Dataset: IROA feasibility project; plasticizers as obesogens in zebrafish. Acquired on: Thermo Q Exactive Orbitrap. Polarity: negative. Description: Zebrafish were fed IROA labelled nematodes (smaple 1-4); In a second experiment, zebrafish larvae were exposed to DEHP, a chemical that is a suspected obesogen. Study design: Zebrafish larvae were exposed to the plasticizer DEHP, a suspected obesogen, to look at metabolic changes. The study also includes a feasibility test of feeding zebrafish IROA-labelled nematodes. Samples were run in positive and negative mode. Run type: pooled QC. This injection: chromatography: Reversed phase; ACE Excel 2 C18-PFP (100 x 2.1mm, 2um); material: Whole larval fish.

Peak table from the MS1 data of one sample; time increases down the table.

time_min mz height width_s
2.54 89.075 1.6e5 1
2.54 88.901 1.0e5 2
2.56 171.041 1.2e5 5
2.57 155.082 2.4e5 4
2.58 128.071 2.9e5 4
2.58 222.044 1.3e5 3
2.61 88.901 8.4e4 1
2.64 89.010 1.6e5 9
2.64 88.966 1.3e5 1
2.67 89.076 8.4e4 2
2.68 88.899 1.1e5 1
2.69 147.066 1.1e5 9
2.70 164.927 9.1e4 62
2.71 89.075 2.1e5 2
2.71 88.899 1.8e5 2
2.72 88.902 9.2e4 2
2.76 203.049 7.3e4 6
2.77 279.038 5.2e5 5
2.77 88.901 8.3e4 2
2.78 357.055 8.3e4 4
2.78 111.019 9.6e4 5
2.78 167.046 2.6e5 5
2.78 311.050 1.1e5 4
2.78 305.063 9.3e4 3
2.79 100.988 8.1e4 19
2.81 240.928 8.1e4 50
2.82 88.899 1.8e5 2
2.82 89.009 1.5e5 8
2.82 89.075 2.3e5 3
2.82 225.062 8.7e4 16
2.83 89.077 7.2e4 3
2.87 160.043 1.2e5 5
2.88 115.040 3.6e5 10
2.88 89.075 1.3e5 2
2.89 233.103 8.9e4 7
2.91 161.045 4.7e5 9
2.92 137.036 1.9e5 5
2.92 88.965 1.6e5 17
2.93 89.076 7.8e4 1
2.96 84.990 1.2e5 296
3.00 88.965 1.5e5 1
3.01 89.075 1.6e5 2
3.02 88.901 1.1e5 2
3.03 146.961 2.0e5 236
3.04 89.010 1.6e5 9
3.05 147.066 9.0e4 5
3.07 89.075 1.4e5 1
3.08 242.943 1.0e5 47
3.08 88.901 8.8e4 2
3.08 89.076 7.7e4 4
3.08 88.965 1.6e5 8
3.09 172.061 7.5e4 5
3.12 151.026 5.1e5 4
3.12 241.022 7.0e4 4
3.13 89.023 5.6e5 1
3.17 89.074 1.6e5 1
3.17 88.899 1.4e5 4
3.18 309.010 1.1e5 4
3.18 166.013 7.0e4 5
3.19 287.026 2.9e5 4
3.19 89.010 1.6e5 3
3.20 88.899 1.3e5 1
3.21 89.075 1.8e5 1
3.21 88.965 1.7e5 2
3.21 88.901 1.1e5 1
3.21 89.076 8.4e4 2
3.24 89.023 4.8e5 2
3.25 88.966 1.5e5 4
3.26 89.076 8.3e4 2
3.26 88.901 6.9e4 2
3.28 89.010 1.7e5 15
3.29 89.023 4.8e5 4
3.31 88.899 1.7e5 2
3.31 89.075 1.7e5 2
3.34 89.024 4.7e5 2
3.36 128.980 8.0e4 247
3.37 231.135 8.2e4 3
3.37 196.062 6.6e4 5
3.37 131.998 6.6e4 6
3.37 133.014 1.7e5 7
3.37 389.143 1.1e5 5
3.37 210.972 1.1e5 7
3.37 201.968 1.0e5 255
3.38 242.067 3.3e5 5
3.38 310.025 2.1e5 7
3.38 361.140 8.2e4 4
3.38 240.022 6.4e4 6
3.39 132.995 2.6e5 7
3.39 445.093 8.2e4 4
3.39 292.044 2.2e5 6
3.39 296.058 6.5e4 5
3.39 238.025 1.6e5 6
3.39 100.988 1.4e5 10
3.39 354.015 1.1e5 7
3.39 224.057 1.0e5 5
3.39 198.077 9.4e4 5
3.40 89.024 4.5e5 2
3.40 316.041 7.5e4 8
3.41 72.992 2.0e5 32
3.41 89.075 1.9e5 2
3.41 117.986 1.5e5 243
3.41 88.899 1.6e5 2
3.42 89.024 4.6e5 2
3.43 92.007 6.8e4 157
3.44 144.066 1.2e5 6
3.45 89.075 1.6e5 1
3.45 204.980 1.2e5 5
3.45 89.023 4.3e5 5
3.46 131.035 6.6e4 4
3.46 177.023 1.1e5 5
3.47 89.075 1.6e5 1
3.47 121.030 1.1e5 35
3.48 88.899 1.4e5 1
3.50 89.009 1.6e5 3
3.51 88.965 1.7e5 9
3.52 188.986 7.7e4 4
3.53 89.075 1.2e5 1
3.54 88.901 7.3e4 1
3.57 100.988 7.0e4 2
3.58 197.068 1.6e5 5
3.59 89.023 4.1e5 4
3.59 191.056 3.4e5 5
3.60 115.040 3.3e5 5
3.60 88.899 1.2e5 3
3.60 161.045 9.1e4 5
3.61 89.023 4.2e5 9
3.61 90.992 3.3e5 91
3.61 100.988 7.8e4 2
3.62 145.051 4.0e5 11
3.63 89.075 1.3e5 1
3.63 88.901 1.2e5 1
3.63 216.929 1.0e5 248
3.67 89.075 2.5e5 2
3.68 88.901 1.4e5 1
3.68 232.902 8.1e4 246
3.68 100.988 7.6e4 7
3.68 117.056 1.2e5 5
3.69 88.899 1.4e5 3
3.73 89.010 1.7e5 4
3.76 114.056 9.5e4 5
3.77 72.992 1.8e5 36
3.77 88.899 1.5e5 3
3.77 88.965 1.8e5 12
3.78 100.988 7.3e4 5
3.79 89.075 1.9e5 2
3.80 88.901 1.1e5 3
3.84 188.913 6.7e4 159
3.89 90.992 3.3e5 15
3.89 89.075 1.8e5 2
3.89 88.901 1.1e5 1
3.92 89.023 3.4e5 16
3.96 89.075 1.4e5 3
3.98 88.901 8.0e4 2
3.98 167.021 8.9e4 5
4.01 185.043 9.7e4 5
4.03 118.059 8.0e4 5
4.03 89.076 6.6e4 1
4.04 260.024 5.6e5 6
4.04 88.902 7.8e4 3
4.05 89.075 2.1e5 2
4.05 88.899 1.8e5 2
4.06 89.076 7.3e4 2
4.07 89.010 1.7e5 7
4.11 72.992 1.8e5 58
4.11 89.010 1.4e5 3
4.12 88.965 1.8e5 10
4.12 88.901 8.3e4 3
4.15 88.965 1.3e5 2
4.17 89.075 1.8e5 1
4.21 90.992 3.2e5 29
4.21 88.899 1.4e5 1
4.21 89.075 1.4e5 2
4.23 88.965 1.7e5 7
4.23 89.076 7.7e4 2
4.29 89.075 1.4e5 1
4.29 186.965 9.6e4 250
4.30 89.023 3.1e5 19
4.31 89.075 1.6e5 1
4.31 88.899 1.5e5 3
4.32 89.076 8.6e4 2
4.35 89.075 1.9e5 1
4.36 88.901 1.3e5 2
4.36 89.076 1.1e5 1
4.37 88.966 1.5e5 1
4.39 218.946 2.6e5 235
4.40 89.010 1.8e5 30
4.41 143.035 7.7e4 11
4.42 88.965 1.7e5 5
4.43 88.966 1.4e5 2
4.46 88.899 1.5e5 3
4.47 89.075 2.1e5 2
4.47 88.902 1.2e5 2
4.49 88.965 1.7e5 3
4.50 89.023 2.6e5 12
4.50 89.075 1.8e5 2
4.52 202.941 7.1e4 240
4.53 240.928 8.5e4 168
4.57 89.075 1.8e5 1
4.57 88.899 1.6e5 1
4.62 88.901 1.1e5 1
4.62 89.076 1.1e5 2
4.66 172.940 1.7e5 236
4.66 89.075 1.7e5 1
4.67 88.965 1.8e5 28
4.69 89.075 1.6e5 1
4.69 89.011 1.4e5 1
4.69 88.901 8.6e4 4
4.71 89.075 1.4e5 2
4.72 89.023 2.4e5 8
4.75 418.904 1.1e5 248
4.78 88.899 1.2e5 2
4.79 89.075 1.6e5 1
4.83 89.075 1.6e5 1
4.83 88.899 1.3e5 2
4.85 117.056 1.5e5 7
4.85 89.011 1.4e5 2
4.87 89.075 1.8e5 1
4.87 88.902 1.1e5 2
4.89 334.920 7.0e4 241
4.90 232.028 1.0e5 6
4.95 89.074 1.8e5 2
4.95 312.942 1.8e5 263
4.95 88.899 1.5e5 2
4.95 197.056 1.4e5 7
4.96 208.065 8.0e4 6
4.96 228.959 2.3e5 253
4.96 88.901 6.9e4 1
4.98 88.901 6.8e4 1
4.99 89.076 8.2e4 3
4.99 89.010 1.7e5 5
5.02 88.966 1.7e5 4
5.03 89.075 1.6e5 2
5.07 100.988 9.4e4 107
5.09 382.098 2.8e5 10
5.11 89.075 1.4e5 1
5.11 88.899 1.4e5 4
5.11 72.992 1.8e5 7
5.11 89.076 1.2e5 3
5.12 178.984 1.3e5 246
5.13 88.901 8.7e4 3
5.14 132.995 6.8e4 21
5.15 88.965 1.6e5 2
5.15 89.011 1.3e5 2
5.16 232.974 1.3e5 27
5.18 89.009 1.8e5 17
5.18 89.023 2.2e5 7
5.18 89.075 1.8e5 3
5.20 88.899 1.6e5 2
5.20 262.935 2.5e5 236
5.21 89.077 6.7e4 2
5.22 117.056 1.1e5 7
5.24 89.023 2.1e5 6
5.25 88.965 1.8e5 3
5.25 88.899 1.2e5 1
5.26 89.075 1.5e5 1
5.26 88.901 1.1e5 3
5.31 204.980 1.7e5 9
5.34 88.899 1.3e5 1
5.34 89.075 1.3e5 1
5.35 88.965 1.6e5 11
5.37 156.975 4.3e5 272
5.37 89.075 1.8e5 1
5.37 88.899 1.3e5 1
5.40 89.075 1.2e5 1
5.43 89.074 1.7e5 2
5.44 88.901 1.3e5 3
5.47 89.076 9.2e4 1
5.47 88.965 1.7e5 7
5.49 88.899 1.1e5 2
5.50 181.036 8.8e4 6
5.52 182.045 3.8e5 7
5.53 89.010 1.7e5 20
5.54 89.075 1.3e5 1
5.57 89.074 1.3e5 1
5.58 88.901 1.1e5 2
5.60 89.074 1.2e5 1
5.62 89.075 1.9e5 1
5.63 88.899 1.6e5 2
5.64 100.988 7.7e4 13
5.66 89.074 1.4e5 1
5.70 89.076 1.9e5 2
5.70 185.043 6.9e4 6
5.74 89.075 1.5e5 3
5.74 88.899 1.5e5 4
5.74 208.065 5.0e5 6
5.74 175.061 1.2e5 5
5.75 88.901 8.6e4 1
5.76 218.997 6.5e4 6
5.79 89.010 1.5e5 15
5.80 88.004 3.4e5 12
5.80 89.075 1.3e5 5
5.80 88.901 6.6e4 1
5.82 89.076 1.3e5 1
5.83 88.899 1.3e5 2
5.86 88.965 1.4e5 13
5.86 245.114 1.0e5 5
5.87 89.076 8.2e4 2
5.90 161.045 8.4e4 5
5.90 71.050 7.5e4 4
5.91 185.043 4.5e5 5
5.92 229.033 1.6e5 5
5.92 89.074 1.3e5 2
5.92 88.899 1.1e5 2
5.92 257.100 7.4e4 3
5.92 175.014 6.8e4 5
5.92 247.014 1.5e5 5
5.92 88.901 6.7e4 2
5.93 131.035 1.3e5 5
5.96 89.075 1.5e5 2
5.97 147.066 1.2e5 4
5.98 88.901 8.0e4 2
5.98 92.025 7.3e4 11
5.99 89.076 7.6e4 3
6.03 187.108 7.3e4 3
6.04 88.965 1.1e5 8
6.04 92.025 8.3e4 2
6.04 89.075 8.3e4 2
6.04 257.078 1.3e5 3
6.04 303.084 1.0e5 3
6.06 131.035 7.4e4 4
6.10 267.074 4.9e5 2
6.14 83.025 1.9e5 13
6.14 89.076 7.2e4 2
6.16 242.943 1.3e5 166
6.16 180.052 1.1e5 2
6.16 190.928 9.4e4 169
6.16 142.087 7.6e4 4
6.16 169.098 7.4e4 4
6.17 92.025 9.7e4 8
6.18 89.076 1.1e5 1
6.18 88.899 9.8e4 3
6.19 159.066 1.6e5 3
6.20 146.010 7.1e4 53
6.20 271.031 1.5e5 3
6.21 146.939 8.5e4 170
6.21 103.014 7.1e4 98
6.22 92.025 1.1e5 3
6.24 89.024 2.2e5 143
6.24 118.015 1.4e5 85
6.24 157.025 1.0e5 66
6.24 89.075 8.7e4 6
6.24 144.030 7.7e4 72
6.24 362.017 7.1e4 6
6.25 130.014 3.9e5 58
6.25 103.003 3.1e5 60
6.25 88.899 8.0e4 3
6.25 138.031 1.6e5 16
6.25 112.004 1.2e5 66
6.25 169.026 7.1e4 59
6.25 351.133 1.9e5 4
6.25 300.046 1.4e5 6
6.25 180.066 1.2e5 3
6.25 132.995 1.1e5 3
6.26 219.088 4.3e5 2
6.26 147.045 1.7e5 4
6.26 276.049 1.6e5 4
6.26 238.079 1.3e5 4
6.26 338.020 9.7e4 4
6.26 316.068 9.6e4 3
6.26 226.072 7.9e4 3
6.26 413.101 1.4e5 3
6.26 97.004 1.1e5 5
6.26 92.007 7.3e4 102
6.26 294.029 3.9e5 5
6.26 171.041 8.5e4 68
6.27 83.024 2.5e5 8
6.27 233.062 2.0e5 4
6.27 84.008 3.1e5 81
6.27 114.019 1.8e5 77
6.27 148.025 1.2e5 55
6.27 96.009 7.7e4 30
6.27 255.048 7.0e4 3
6.28 261.091 2.5e5 2
6.28 222.030 1.2e5 5
6.28 102.020 1.0e5 87
6.28 132.030 1.2e5 79
6.28 88.966 9.0e4 3
6.28 99.019 1.0e5 27
6.29 141.019 2.0e5 3
6.30 92.025 1.2e5 5
6.31 197.068 2.6e5 2
6.31 89.075 8.9e4 3
6.31 88.899 8.4e4 2
6.32 174.059 2.8e5 3
6.33 394.075 7.7e4 3
6.33 416.084 2.2e5 2
6.33 348.070 7.6e4 2
6.35 88.965 8.3e4 5
6.36 159.066 1.8e5 3
6.37 92.025 1.2e5 4
6.39 233.029 8.3e4 2
6.41 210.077 8.8e4 2
6.44 92.007 6.6e4 6
6.44 88.899 6.5e4 4
6.45 198.936 1.3e5 80
6.47 173.045 2.8e5 2
6.47 89.075 9.5e4 4
6.47 75.008 1.2e5 87
6.49 205.072 8.3e4 2
6.49 300.963 7.7e4 3
